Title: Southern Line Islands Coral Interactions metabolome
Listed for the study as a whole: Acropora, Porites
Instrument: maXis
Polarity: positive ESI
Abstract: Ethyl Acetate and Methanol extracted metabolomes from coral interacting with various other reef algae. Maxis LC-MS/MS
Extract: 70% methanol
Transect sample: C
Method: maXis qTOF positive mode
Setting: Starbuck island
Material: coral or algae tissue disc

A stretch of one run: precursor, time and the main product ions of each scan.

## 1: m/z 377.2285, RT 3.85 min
149.004; 100 / 189.128; 90 /
348.841; 90 / 233.918; 83 /
180.053; 78 / 275.154; 77 /
279.992; 73 / 339.991; 72 /
238.872; 70 / 309.873; 70 /
294.899; 68 / 312.879; 68 /
313.094; 68 / 270.918; 67 /
314.861; 67 / 112.055; 65 /
225.869; 63 / 359.176; 63

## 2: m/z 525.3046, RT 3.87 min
321.128; 100 / 367.904; 74 /
346.347; 70 / 365.831; 65 /
417.944; 64 / 436.126; 61 /
244.018; 60 / 454.051; 58 /
402.346; 55 / 407.826; 55 /
440.055; 55 / 460.140; 54 /
467.444; 54 / 267.131; 53 /
443.804; 52 / 323.029; 51 /
392.849; 51 / 364.918; 49

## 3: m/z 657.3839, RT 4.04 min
414.210; 100 / 422.101; 100 /
187.111; 94 / 528.933; 85 /
559.575; 85 / 641.356; 82 /
118.071; 76 / 230.125; 71 /
315.158; 71 / 287.154; 68 /
622.301; 68 / 536.771; 63 /
398.205; 61 / 641.322; 61 /
396.208; 60 / 495.359; 60 /
442.727; 58 / 369.200; 56

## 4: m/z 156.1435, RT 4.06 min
106.960; 100 / 152.952; 47 /
133.977; 45 / 88.951; 42 /
124.977; 40 / 139.945; 36 /
136.941; 32 / 97.956; 31 /
116.928; 29 / 120.941; 28 /
134.940; 23 / 137.977; 21

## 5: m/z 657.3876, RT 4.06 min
521.980; 100 / 516.781; 91 /
297.138; 79 / 298.093; 75 /
387.165; 72 / 641.335; 72 /
598.443; 68 / 476.972; 64 /
443.179; 62 / 654.360; 62 /
655.335; 62 / 315.146; 58 /
596.303; 58 / 524.752; 57 /
229.118; 55 / 525.975; 53 /
513.069; 51 / 215.063; 45

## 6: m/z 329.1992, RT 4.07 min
199.099; 100 / 144.077; 89 /
172.946; 79 / 115.088; 77 /
271.902; 74 / 240.079; 72 /
127.091; 70 / 276.920; 69 /
177.059; 67 / 107.054; 64 /
120.082; 64 / 118.084; 62 /
268.102; 62 / 207.060; 61 /
266.254; 61 / 220.999; 59 /
303.998; 59 / 270.283; 57

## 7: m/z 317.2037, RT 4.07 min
205.132; 100 / 109.102; 42 /
184.111; 41 / 204.922; 41 /
206.899; 40 / 269.930; 40 /
133.060; 39 / 206.136; 39 /
140.013; 37 / 198.953; 37 /
273.891; 37 / 229.911; 36 /
279.899; 36 / 132.102; 36 /
208.104; 36 / 264.849; 36 /
158.093; 35 / 184.906; 35

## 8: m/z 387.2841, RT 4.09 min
205.131; 100 / 178.121; 25 /
206.133; 17 / 179.119; 5

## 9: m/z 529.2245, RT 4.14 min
321.121; 100 / 484.188; 31 /
338.151; 29 / 322.128; 20 /
136.076; 18 / 265.132; 16 /
146.062; 12 / 529.221; 11 /
248.101; 9 / 292.144; 9 /
323.128; 9 / 277.135; 9 /
501.211; 8 / 278.128; 8 /
395.174; 8 / 119.048; 7 /
135.906; 7 / 396.875; 7

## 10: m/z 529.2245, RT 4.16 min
321.120; 100 / 136.077; 58 /
322.125; 58 / 292.143; 48 /
338.153; 43 / 484.186; 39 /
455.203; 22 / 485.190; 22 /
265.129; 21 / 339.148; 19 /
383.177; 18 / 206.959; 16 /
405.021; 16 / 456.183; 16 /
395.488; 15 / 440.192; 15 /
248.116; 15 / 396.031; 14

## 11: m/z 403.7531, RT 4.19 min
177.117; 100 / 359.316; 100 /
221.138; 98 / 274.168; 94 /
358.418; 93 / 183.062; 91 /
402.223; 87 / 367.038; 83 /
164.085; 80 / 267.170; 78 /
300.013; 78 / 127.151; 74 /
295.155; 74 / 338.887; 74 /
401.121; 72 / 357.101; 70 /
332.930; 69 / 368.175; 67

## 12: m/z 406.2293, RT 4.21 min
406.232; 100 / 175.107; 64 /
291.882; 61 / 371.993; 61 /
403.216; 57 / 215.037; 53 /
263.998; 53 / 205.014; 52 /
222.140; 51 / 336.999; 51 /
337.175; 50 / 398.673; 50 /
357.007; 48 / 221.094; 47 /
276.059; 47 / 294.861; 47 /
271.875; 46 / 361.859; 44

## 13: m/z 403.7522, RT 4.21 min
402.218; 100 / 320.894; 53 /
133.089; 49 / 338.287; 47 /
177.108; 46 / 401.113; 44 /
369.169; 43 / 328.367; 42 /
354.889; 41 / 144.074; 40 /
280.998; 40 / 124.084; 39 /
297.969; 39 / 311.062; 39 /
190.082; 37 / 355.257; 37 /
376.173; 37 / 225.122; 36

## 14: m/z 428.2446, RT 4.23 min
425.708; 100 / 224.168; 74 /
362.382; 73 / 425.733; 68 /
426.227; 67 / 263.035; 66 /
199.124; 63 / 259.958; 63 /
426.705; 63 / 329.891; 62 /
425.226; 62 / 366.851; 61 /
144.074; 60 / 252.251; 60 /
315.359; 57 / 367.385; 57 /
135.095; 56 / 177.114; 56

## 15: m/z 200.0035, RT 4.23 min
174.974; 100 / 158.966; 84 /
176.975; 80 / 140.960; 68 /
138.954; 50 / 120.952; 49 /
156.969; 43 / 168.962; 41 /
139.948; 40 / 122.944; 35 /
106.992; 33 / 116.070; 32 /
70.929; 31 / 127.086; 27 /
175.969; 26 / 131.086; 25 /
139.148; 21 / 184.963; 21

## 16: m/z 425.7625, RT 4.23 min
199.093; 100 / 188.101; 81 /
102.064; 80 / 305.074; 74 /
332.194; 70 / 190.123; 67 /
313.205; 67 / 380.187; 67 /
392.742; 65 / 378.857; 64 /
387.894; 64 / 337.394; 62 /
239.130; 58 / 268.927; 58 /
349.228; 58 / 349.324; 58 /
395.192; 58 / 164.922; 55

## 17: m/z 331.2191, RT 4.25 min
329.189; 100 / 201.075; 62 /
163.029; 54 / 187.135; 54 /
68.945; 52 / 320.879; 51 /
214.017; 49 / 287.002; 48 /
256.849; 47 / 175.041; 46 /
189.040; 46 / 319.064; 46 /
187.075; 45 / 286.962; 45 /
295.011; 45 / 101.023; 44 /
227.014; 44 / 169.055; 42

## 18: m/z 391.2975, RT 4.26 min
149.023; 100 / 288.894; 48 /
213.054; 40 / 193.007; 40 /
150.031; 37 / 282.907; 36 /
356.868; 36 / 389.215; 36 /
225.000; 35 / 175.147; 33 /
157.931; 32 / 173.051; 31 /
198.008; 31 / 277.178; 31 /
287.134; 31 / 206.133; 29 /
215.063; 29 / 370.938; 29

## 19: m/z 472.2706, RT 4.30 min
273.128; 100 / 385.136; 88 /
403.837; 80 / 384.878; 78 /
453.818; 78 / 144.079; 77 /
166.085; 75 / 352.987; 70 /
442.844; 70 / 250.122; 68 /
370.950; 68 / 415.401; 68 /
469.107; 68 / 193.079; 67 /
347.163; 67 / 400.380; 67 /
331.190; 65 / 391.285; 65

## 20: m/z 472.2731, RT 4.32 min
444.315; 100 / 448.837; 93 /
411.273; 83 / 432.871; 83 /
469.249; 80 / 330.180; 77 /
264.930; 73 / 340.670; 73 /
429.873; 73 / 415.823; 72 /
341.130; 70 / 362.992; 70 /
283.178; 68 / 125.030; 67 /
281.099; 65 / 361.186; 65 /
140.150; 63 / 374.011; 63

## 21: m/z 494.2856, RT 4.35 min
80.981; 100 / 166.092; 92 /
144.072; 87 / 430.079; 85 /
232.131; 84 / 335.138; 75 /
219.068; 74 / 471.264; 74 /
363.986; 70 / 415.920; 70 /
225.074; 67 / 345.144; 66 /
279.120; 64 / 181.051; 62 /
348.826; 62 / 429.852; 62 /
201.123; 61 / 397.882; 59

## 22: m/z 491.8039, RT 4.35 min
446.895; 100 / 300.896; 92 /
471.177; 92 / 378.867; 84 /
386.136; 80 / 398.880; 80 /
447.475; 79 / 167.099; 74 /
251.126; 74 / 371.217; 72 /
232.131; 71 / 412.837; 71 /
369.884; 69 / 407.347; 69 /
144.074; 66 / 150.089; 66 /
456.016; 66 / 265.893; 64

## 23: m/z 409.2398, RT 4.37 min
376.200; 100 / 330.187; 92 /
357.695; 92 / 352.682; 89 /
323.978; 88 / 331.005; 83 /
367.885; 81 / 109.102; 80 /
265.125; 78 / 384.206; 77 /
338.041; 75 / 383.204; 75 /
321.903; 73 / 342.852; 73 /
353.084; 73 / 307.112; 70 /
312.162; 70 / 320.163; 70

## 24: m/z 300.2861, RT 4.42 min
140.144; 100 / 263.730; 51 /
179.987; 35 / 234.926; 34 /
243.909; 34 / 243.887; 32 /
264.238; 32 / 140.098; 31 /
210.141; 31 / 235.163; 31 /
215.966; 30 / 222.131; 30 /
260.923; 30 / 225.920; 29 /
298.313; 29 / 126.045; 26 /
202.812; 26 / 238.152; 26

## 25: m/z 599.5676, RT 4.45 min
460.412; 100 / 597.327; 100 /
511.942; 90 / 444.466; 88 /
526.254; 87 / 466.839; 85 /
487.417; 85 / 461.419; 81 /
530.284; 77 / 229.160; 75 /
141.063; 73 / 140.145; 71 /
543.180; 71 / 281.252; 69 /
473.825; 67 / 141.149; 65 /
357.206; 65 / 200.142; 63

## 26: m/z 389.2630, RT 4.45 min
149.024; 100 / 387.228; 92 /
274.854; 91 / 354.878; 77 /
286.871; 74 / 197.946; 72 /
347.853; 69 / 231.125; 64 /
255.867; 64 / 263.733; 64 /
205.134; 62 / 224.994; 62 /
305.989; 55 / 207.154; 54 /
287.154; 54 / 322.289; 54 /
351.101; 53 / 140.141; 51

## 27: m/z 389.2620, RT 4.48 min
387.238; 100 / 149.023; 92 /
264.726; 58 / 300.279; 54 /
263.734; 51 / 115.959; 49 /
361.870; 49 / 172.089; 48 /
142.162; 47 / 164.922; 42 /
264.241; 42 / 141.146; 40 /
314.363; 40 / 140.141; 39 /
150.035; 39 / 317.366; 39 /
287.859; 38 / 351.179; 38

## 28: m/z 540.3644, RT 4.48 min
395.480; 100 / 386.472; 89 /
362.810; 87 / 370.286; 85 /
451.484; 79 / 107.078; 72 /
232.140; 72 / 368.210; 72 /
382.242; 72 / 385.475; 71 /
395.983; 71 / 168.135; 69 /
172.111; 69 / 218.918; 69 /
352.049; 69 / 291.107; 67 /
410.238; 67 / 343.232; 64

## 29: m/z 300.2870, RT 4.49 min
140.143; 100 / 263.733; 30 /
264.235; 30 / 264.736; 18 /
209.149; 15 / 141.147; 12 /
275.198; 10 / 139.073; 10 /
235.166; 10 / 208.175; 10 /
250.811; 10 / 176.059; 9 /
171.128; 9 / 143.981; 9 /
124.122; 8 / 212.105; 8 /
123.115; 8 / 56.962; 7

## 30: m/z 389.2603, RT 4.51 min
117.984; 100 / 332.876; 98 /
301.881; 83 / 289.127; 80 /
343.210; 80 / 375.132; 73 /
387.265; 73 / 331.882; 72 /
333.363; 70 / 149.029; 68 /
209.167; 68 / 167.038; 67 /
181.105; 67 / 299.889; 67 /
321.389; 67 / 329.204; 67 /
89.017; 65 / 235.164; 65

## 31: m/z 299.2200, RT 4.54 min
185.120; 100 / 198.126; 78 /
254.193; 72 / 212.141; 68 /
240.166; 49 / 212.913; 44 /
142.051; 42 / 169.089; 42 /
279.942; 42 / 180.973; 41 /
184.113; 38 / 249.143; 38 /
144.103; 37 / 158.910; 37 /
264.141; 36 / 282.179; 36 /
200.145; 34 / 113.959; 32

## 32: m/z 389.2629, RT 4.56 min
387.229; 100 / 149.027; 55 /
178.117; 54 / 300.896; 51 /
329.009; 51 / 259.061; 48 /
211.917; 46 / 312.911; 46 /
341.895; 46 / 99.044; 45 /
124.990; 45 / 358.377; 45 /
188.111; 44 / 283.919; 44 /
343.925; 44 / 347.793; 43 /
133.086; 41 / 252.994; 41

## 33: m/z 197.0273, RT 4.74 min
156.960; 100 / 138.950; 94 /
174.978; 66 / 120.954; 49 /
150.956; 45 / 157.963; 40 /
105.065; 37 / 126.974; 35 /
133.031; 35 / 130.004; 31 /
169.079; 28 / 176.981; 27 /
158.976; 26 / 120.019; 24

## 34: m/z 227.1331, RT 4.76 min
184.966; 100 / 138.960; 90 /
118.968; 54 / 116.949; 48 /
128.033; 46 / 101.947; 43 /
107.093; 42 / 117.958; 42 /
116.930; 39 / 98.962; 37 /
109.112; 37 / 169.983; 37 /
178.904; 37 / 148.965; 36 /
149.023; 34 / 166.954; 34 /
166.164; 33 / 174.982; 33

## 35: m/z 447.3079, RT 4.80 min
445.270; 100 / 243.114; 66 /
276.999; 64 / 359.233; 62 /
376.865; 61 / 169.040; 59 /
179.083; 59 / 180.051; 59 /
340.230; 58 / 353.077; 58 /
445.189; 58 / 390.254; 55 /
342.156; 54 / 427.261; 51 /
304.158; 50 / 344.886; 50 /
412.878; 50 / 288.928; 49

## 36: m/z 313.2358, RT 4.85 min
184.108; 100 / 185.120; 96 /
268.209; 86 / 198.129; 75 /
213.147; 65 / 254.195; 65 /
164.820; 64 / 191.905; 60 /
214.894; 60 / 306.084; 57 /
186.125; 56 / 212.142; 56 /
268.917; 56 / 255.193; 54 /
183.100; 53 / 223.067; 51 /
302.889; 51 / 196.107; 50

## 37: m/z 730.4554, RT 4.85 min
606.951; 100 / 193.126; 94 /
585.288; 94 / 653.704; 87 /
443.758; 81 / 622.718; 77 /
538.788; 74 / 690.291; 74 /
489.859; 72 / 582.763; 72 /
727.461; 72 / 213.162; 70 /
413.250; 70 / 454.017; 70 /
562.885; 70 / 569.777; 70 /
588.847; 70 / 452.140; 66

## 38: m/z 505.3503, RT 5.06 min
434.842; 100 / 368.798; 96 /
242.177; 95 / 425.879; 93 /
372.814; 91 / 403.236; 91 /
251.129; 88 / 234.877; 84 /
388.827; 82 / 445.206; 77 /
328.825; 75 / 440.171; 75 /
370.374; 72 / 385.838; 70 /
470.918; 68 / 369.195; 67 /
177.093; 63 / 383.812; 63

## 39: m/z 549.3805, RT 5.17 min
450.094; 100 / 504.259; 97 /
505.311; 87 / 520.244; 77 /
389.181; 73 / 471.757; 73 /
488.296; 73 / 314.081; 71 /
505.262; 69 / 242.153; 68 /
273.147; 68 / 489.284; 66 /
383.239; 65 / 470.560; 63 /
236.968; 61 / 412.293; 60 /
510.291; 60 / 547.289; 60

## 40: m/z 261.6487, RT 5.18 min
235.131; 100 / 113.985; 76 /
213.138; 68 / 244.136; 64 /
119.003; 59 / 224.126; 58 /
209.144; 57 / 211.792; 56 /
181.094; 54 / 211.123; 54 /
233.142; 52 / 192.885; 51 /
200.111; 51 / 234.271; 51 /
222.125; 50 / 240.832; 50 /
171.114; 48 / 194.085; 48

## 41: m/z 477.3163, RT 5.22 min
412.284; 100 / 424.262; 62 /
413.289; 46 / 424.765; 38 /
337.252; 34 / 430.297; 33 /
250.182; 23 / 470.281; 22 /
431.289; 18 / 316.212; 17 /
187.048; 17 / 423.115; 16 /
239.198; 16 / 472.276; 16 /
284.167; 15 / 379.221; 15 /
313.912; 15 / 407.255; 14

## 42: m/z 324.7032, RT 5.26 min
283.079; 100 / 303.079; 46 /
219.089; 40 / 194.087; 37 /
131.050; 35 / 308.953; 34 /
265.063; 28 / 263.161; 28 /
139.068; 26 / 307.028; 26 /
167.143; 25 / 196.906; 25 /
173.020; 24 / 191.107; 24 /
201.076; 24 / 268.099; 24 /
269.133; 24 / 271.131; 24

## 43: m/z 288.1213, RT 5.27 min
198.930; 100 / 237.103; 54 /
107.970; 49 / 183.074; 45 /
121.965; 38 / 151.997; 35 /
243.139; 35 / 192.944; 33 /
201.079; 32 / 220.092; 32 /
141.116; 31 / 147.098; 30 /
135.112; 30 / 221.225; 30 /
252.963; 29 / 123.100; 27 /
166.997; 27 / 234.859; 27

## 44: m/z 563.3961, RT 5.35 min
469.869; 100 / 163.118; 96 /
337.196; 94 / 298.887; 90 /
343.206; 90 / 462.486; 90 /
440.259; 88 / 336.995; 82 /
250.180; 80 / 320.936; 80 /
358.094; 80 / 273.157; 78 /
343.165; 78 / 375.984; 78 /
439.875; 78 / 277.085; 75 /
331.146; 75 / 352.927; 75

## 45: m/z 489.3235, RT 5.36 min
350.195; 100 / 418.151; 82 /
337.931; 79 / 175.039; 78 /
341.986; 73 / 215.121; 70 /
369.853; 70 / 164.922; 69 /
154.874; 67 / 427.219; 66 /
432.232; 60 / 240.906; 58 /
345.181; 58 / 448.832; 57 /
255.953; 55 / 262.996; 55 /
326.095; 55 / 394.823; 55

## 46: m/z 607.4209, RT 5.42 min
444.764; 100 / 480.490; 98 /
331.218; 91 / 501.784; 89 /
497.007; 83 / 587.847; 83 /
454.394; 81 / 501.833; 77 /
222.158; 75 / 590.417; 75 /
409.113; 74 / 157.991; 70 /
533.970; 70 / 356.777; 64 /
396.110; 64 / 366.832; 62 /
386.101; 62 / 508.826; 60

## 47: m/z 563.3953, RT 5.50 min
561.355; 100 / 380.451; 44 /
396.455; 44 / 335.929; 39 /
371.179; 39 / 238.902; 34 /
405.738; 34 / 220.180; 30 /
335.904; 30 / 376.131; 30 /
237.109; 29 / 375.216; 29 /
473.518; 29 / 488.555; 29 /
137.120; 28 / 335.178; 28 /
485.836; 28 / 509.846; 28

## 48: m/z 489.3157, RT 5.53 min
194.189; 100 / 109.104; 90 /
393.824; 88 / 259.009; 80 /
306.209; 75 / 351.325; 73 /
356.924; 73 / 419.842; 73 /
392.829; 72 / 304.154; 70 /
220.095; 68 / 323.992; 68 /
348.893; 68 / 163.031; 67 /
157.039; 65 / 223.093; 65 /
399.230; 65 / 318.158; 63

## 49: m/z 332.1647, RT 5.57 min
115.075; 100 / 231.095; 82 /
178.992; 57 / 270.888; 55 /
284.946; 51 / 262.116; 50 /
292.936; 50 / 174.993; 48 /
254.855; 48 / 201.956; 45 /
92.057; 44 / 267.909; 43 /
219.110; 42 / 270.139; 40 /
330.252; 40 / 135.111; 37 /
317.164; 37 / 140.143; 36

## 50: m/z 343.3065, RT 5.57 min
240.232; 100 / 241.232; 38 /
177.128; 14 / 165.157; 14 /
102.015; 13 / 173.059; 12 /
316.969; 10 / 164.082; 10 /
214.961; 10 / 121.061; 9 /
289.906; 9 / 130.081; 9 /
262.267; 8 / 176.056; 8 /
183.172; 8 / 113.001; 8 /
207.103; 8 / 299.183; 7

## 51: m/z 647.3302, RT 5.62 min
368.047; 100 / 350.041; 53 /
351.052; 52 / 589.963; 51 /
155.958; 50 / 443.418; 47 /
183.111; 46 / 340.946; 45 /
369.058; 45 / 181.086; 41 /
249.191; 41 / 444.076; 41 /
211.031; 39 / 245.216; 39 /
487.966; 39 / 329.273; 38 /
419.153; 38 / 280.272; 37

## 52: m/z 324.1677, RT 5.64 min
262.257; 100 / 135.051; 92 /
270.073; 77 / 94.067; 71 /
235.241; 70 / 224.887; 62 /
242.971; 62 / 151.110; 61 /
312.989; 61 / 133.918; 59 /
189.994; 59 / 126.031; 57 /
184.014; 57 / 172.047; 54 /
147.013; 53 / 248.920; 53 /
107.039; 52 / 197.079; 52

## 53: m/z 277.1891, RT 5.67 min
137.059; 100 / 234.957; 61 /
216.947; 44 / 211.928; 40 /
120.091; 37 / 275.117; 37 /
200.956; 37 / 123.080; 35 /
140.990; 35 / 88.888; 34 /
121.098; 32 / 195.067; 32 /
236.950; 31 / 241.002; 31 /
115.967; 30 / 233.102; 29 /
176.903; 28 / 230.034; 28

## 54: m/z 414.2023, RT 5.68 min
264.267; 100 / 322.994; 35 /
265.275; 21 / 339.256; 14 /
341.007; 13 / 290.964; 13 /
366.034; 13 / 361.344; 12 /
193.195; 12 / 232.110; 12 /
226.112; 11 / 345.940; 11 /
365.887; 11 / 380.862; 10 /
165.053; 10 / 301.144; 10 /
373.910; 10 / 359.961; 10

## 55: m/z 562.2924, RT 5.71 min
283.019; 100 / 265.011; 13 /
302.242; 11 / 320.255; 9 /
184.068; 9 / 380.991; 9 /
219.841; 8 / 150.971; 7 /
426.084; 7 / 369.157; 7 /
389.020; 7 / 286.018; 7 /
398.196; 7 / 432.795; 7 /
148.075; 7 / 204.058; 7 /
205.123; 7 / 286.985; 7

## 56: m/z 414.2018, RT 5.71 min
264.268; 100 / 282.283; 46 /
322.992; 41 / 107.091; 34 /
265.283; 33 / 292.960; 32 /
223.135; 31 / 411.197; 30 /
373.895; 28 / 366.044; 28 /
224.132; 27 / 352.875; 27 /
238.816; 26 / 122.099; 25 /
172.128; 25 / 303.935; 25 /
384.050; 25 / 111.115; 25

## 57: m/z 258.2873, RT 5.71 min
147.106; 100 / 160.115; 100 /
203.944; 93 / 218.938; 93 /
219.953; 87 / 130.936; 85 /
158.837; 85 / 120.871; 83 /
152.948; 83 / 252.962; 83 /
256.211; 83 / 200.921; 80 /
236.947; 80 / 248.058; 80 /
91.059; 78 / 208.081; 78 /
221.100; 72 / 173.119; 69

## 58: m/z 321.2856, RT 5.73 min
209.152; 100 / 127.071; 25 /
188.983; 15 / 260.077; 15 /
108.088; 15 / 181.086; 14 /
299.896; 13 / 210.150; 13 /
266.101; 13 / 263.843; 13 /
130.970; 12 / 150.954; 12 /
164.146; 12 / 139.075; 11 /
156.023; 11 / 205.131; 11 /
265.027; 11 / 162.009; 11

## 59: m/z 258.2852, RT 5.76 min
234.946; 100 / 140.966; 73 /
234.963; 70 / 149.033; 65 /
123.126; 64 / 234.955; 59 /
126.029; 58 / 147.124; 53 /
205.959; 53 / 241.132; 52 /
147.105; 51 / 137.094; 48 /
210.846; 48 / 136.917; 45 /
151.007; 45 / 177.160; 45 /
197.082; 45 / 212.914; 45

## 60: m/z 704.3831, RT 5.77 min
264.265; 100 / 261.031; 48 /
263.264; 20 / 566.119; 20 /
543.329; 19 / 265.267; 18 /
282.280; 17 / 449.056; 17 /
535.765; 17 / 131.084; 16 /
521.843; 16 / 329.143; 16 /
101.063; 15 / 558.784; 15 /
247.241; 14 / 353.189; 14 /
403.200; 14 / 81.049; 13

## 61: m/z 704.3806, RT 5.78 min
264.267; 100 / 282.276; 51 /
265.271; 48 / 610.609; 30 /
494.942; 27 / 283.280; 27 /
516.709; 27 / 163.057; 26 /
556.763; 26 / 135.005; 23 /
317.101; 23 / 513.976; 23 /
483.247; 22 / 524.315; 22 /
299.049; 22 / 265.300; 21 /
283.115; 20 / 547.624; 19

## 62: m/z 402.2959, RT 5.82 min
174.076; 100 / 230.139; 95 /
286.200; 57 / 342.278; 36 /
287.205; 25 / 349.897; 22 /
225.015; 22 / 331.860; 21 /
158.128; 20 / 276.947; 20 /
233.109; 18 / 288.204; 17 /
115.963; 16 / 313.130; 16 /
231.147; 16 / 331.211; 16 /
102.056; 15 / 402.298; 15

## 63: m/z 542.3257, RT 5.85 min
264.267; 100 / 265.270; 73 /
356.650; 39 / 342.930; 26 /
479.972; 26 / 288.117; 25 /
442.476; 25 / 498.500; 24 /
198.227; 24 / 395.477; 22 /
481.224; 22 / 156.975; 22 /
354.238; 21 / 384.874; 21 /
95.088; 20 / 163.148; 20 /
283.279; 20 / 302.103; 20

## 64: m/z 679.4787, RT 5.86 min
428.109; 100 / 175.155; 86 /
553.701; 83 / 427.187; 81 /
148.092; 80 / 571.846; 80 /
600.301; 80 / 219.078; 78 /
477.229; 78 / 548.669; 78 /
184.120; 76 / 345.160; 76 /
254.145; 75 / 351.244; 75 /
543.553; 75 / 363.239; 71 /
158.963; 69 / 159.116; 69

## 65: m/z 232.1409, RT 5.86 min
188.071; 100 / 160.076; 30 /
200.943; 17 / 152.912; 16 /
163.039; 16 / 190.057; 16 /
203.095; 15 / 175.094; 14 /
118.071; 14 / 124.966; 14 /
175.111; 13 / 189.073; 13 /
132.061; 13 / 197.871; 13 /
123.009; 12 / 158.928; 12 /
131.041; 11 / 139.005; 11

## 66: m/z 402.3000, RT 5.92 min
286.201; 100 / 240.135; 17 /
119.085; 14 / 154.901; 14 /
137.136; 13 / 213.923; 12 /
262.116; 12 / 168.058; 12 /
324.268; 12 / 107.082; 11 /
261.141; 11 / 311.866; 11 /
174.079; 11 / 280.862; 11 /
148.077; 11 / 239.053; 11 /
95.089; 10 / 129.071; 10

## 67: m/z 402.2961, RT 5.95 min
286.203; 100 / 287.207; 56 /
129.107; 26 / 140.098; 26 /
386.766; 26 / 222.927; 25 /
254.888; 24 / 161.053; 24 /
276.193; 23 / 270.990; 22 /
130.088; 22 / 237.030; 22 /
254.205; 22 / 344.878; 22 /
297.293; 21 / 328.050; 21 /
341.196; 21 / 172.130; 20

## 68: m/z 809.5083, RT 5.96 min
809.500; 100 / 445.440; 41 /
568.490; 37 / 135.058; 36 /
585.967; 33 / 562.290; 32 /
673.326; 32 / 193.079; 29 /
414.270; 29 / 638.013; 29 /
610.014; 27 / 674.723; 26 /
667.433; 25 / 689.224; 24 /
641.295; 23 / 217.041; 23 /
779.458; 23 / 345.159; 21

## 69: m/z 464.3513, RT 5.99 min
144.100; 100 / 235.094; 97 /
213.016; 88 / 415.166; 83 /
120.089; 78 / 398.848; 78 /
224.144; 75 / 385.847; 75 /
118.974; 74 / 44.973; 72 /
368.107; 71 / 297.890; 68 /
299.834; 68 / 339.925; 68 /
458.357; 68 / 311.206; 67 /
155.090; 66 / 107.085; 64

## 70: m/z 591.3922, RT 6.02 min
184.074; 100 / 405.297; 62 /
589.361; 54 / 293.199; 49 /
124.999; 46 / 468.834; 46 /
418.005; 44 / 104.105; 43 /
437.191; 41 / 439.779; 40 /
428.239; 37 / 546.376; 37 /
404.820; 36 / 417.874; 36 /
470.348; 36 / 228.136; 35 /
273.081; 35 / 517.329; 35

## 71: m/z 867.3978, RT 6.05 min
453.168; 100 / 454.172; 30 /
455.168; 12

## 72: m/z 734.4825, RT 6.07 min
437.194; 100 / 438.197; 31 /
319.153; 11 / 439.199; 10 /
364.085; 7 / 321.216; 7 /
404.144; 7 / 365.183; 7 /
231.165; 6 / 570.556; 6 /
353.159; 6 / 437.274; 6 /
165.055; 6 / 352.064; 6 /
560.719; 6 / 415.198; 5 /
453.172; 5 / 120.084; 5

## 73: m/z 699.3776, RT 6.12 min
437.202; 100 / 438.188; 45 /
275.719; 34 / 523.240; 31 /
403.988; 30 / 384.948; 28 /
454.178; 28 / 415.222; 27 /
549.661; 27 / 303.172; 26 /
216.100; 26 / 453.143; 25 /
589.252; 25 / 439.213; 24 /
510.489; 24 / 195.145; 24 /
119.079; 22 / 526.747; 22

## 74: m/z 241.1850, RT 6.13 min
125.131; 100 / 175.028; 95 /
126.972; 88 / 131.070; 88 /
184.115; 85 / 177.054; 83 /
133.099; 75 / 139.071; 73 /
226.121; 73 / 201.077; 70 /
139.005; 65 / 148.073; 65 /
152.889; 65 / 153.022; 62 /
181.019; 60 / 124.007; 58 /
137.097; 58 / 211.103; 58
